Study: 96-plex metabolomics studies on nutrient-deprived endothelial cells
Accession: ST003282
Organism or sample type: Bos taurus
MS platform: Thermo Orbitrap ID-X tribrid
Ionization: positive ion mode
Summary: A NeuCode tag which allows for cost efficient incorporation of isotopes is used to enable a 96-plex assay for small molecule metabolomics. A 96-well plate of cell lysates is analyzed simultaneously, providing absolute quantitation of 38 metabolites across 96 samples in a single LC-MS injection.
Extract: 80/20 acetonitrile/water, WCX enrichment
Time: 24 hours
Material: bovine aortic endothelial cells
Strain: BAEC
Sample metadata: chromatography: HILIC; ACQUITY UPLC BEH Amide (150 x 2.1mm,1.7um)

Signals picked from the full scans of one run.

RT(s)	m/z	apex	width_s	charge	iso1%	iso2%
694	241.213	1.2e6	6	1	14	-
694	240.209	1.2e6	6	1	13	14
696	243.226	1.4e6	5	1	17	-
749	218.234	3.4e6	6	1	9	-
749	218.736	1.6e6	8	2	19	-
749	253.771	1.6e6	6	2	32	-
749	259.314	1.2e6	5	-	-	-
753	283.276	1.4e6	9	1	17	8
754	255.265	1.3e6	5	2	34	-
755	276.293	1.2e6	5	-	-	-
759	218.744	1.5e6	6	-	-	-
759	215.697	1.1e6	6	1	17	-
759	280.269	1.3e6	9	-	-	-
760	218.234	8.4e6	6	2	45	-
762	282.297	1.7e6	6	-	-	-
762	282.292	1.6e6	6	-	-	-
762	283.806	1.5e6	6	2	35	-
762	281.278	1.2e6	6	-	-	-
762	279.773	1.2e6	6	1	21	-
763	255.245	1.3e6	8	1	19	-
765	258.271	1.5e7	5	-	-	-
765	257.768	1.4e7	5	-	-	-
765	258.773	1.4e7	5	2	41	-
765	257.265	9.4e6	5	-	-	-
765	254.311	1.4e6	5	2	28	-
771	254.248	1.7e6	11	-	-	-
771	249.767	1.1e6	6	-	-	-
772	275.303	1.9e6	6	-	-	-
773	212.234	2.3e6	6	-	-	-
773	215.253	2.1e6	5	-	-	-
773	211.228	1.7e6	6	-	-	-
773	211.230	1.7e6	6	-	-	-
773	218.271	1.6e6	5	1	5	-
774	213.228	4.2e6	5	1	6	-
774	211.218	1.9e6	5	-	-	-
774	253.810	3.3e7	6	1	6	-
774	253.307	2.2e7	6	-	-	-
774	254.312	2.0e7	6	-	-	-
774	252.804	5.4e6	6	-	-	-
774	252.301	2.2e6	6	-	-	-
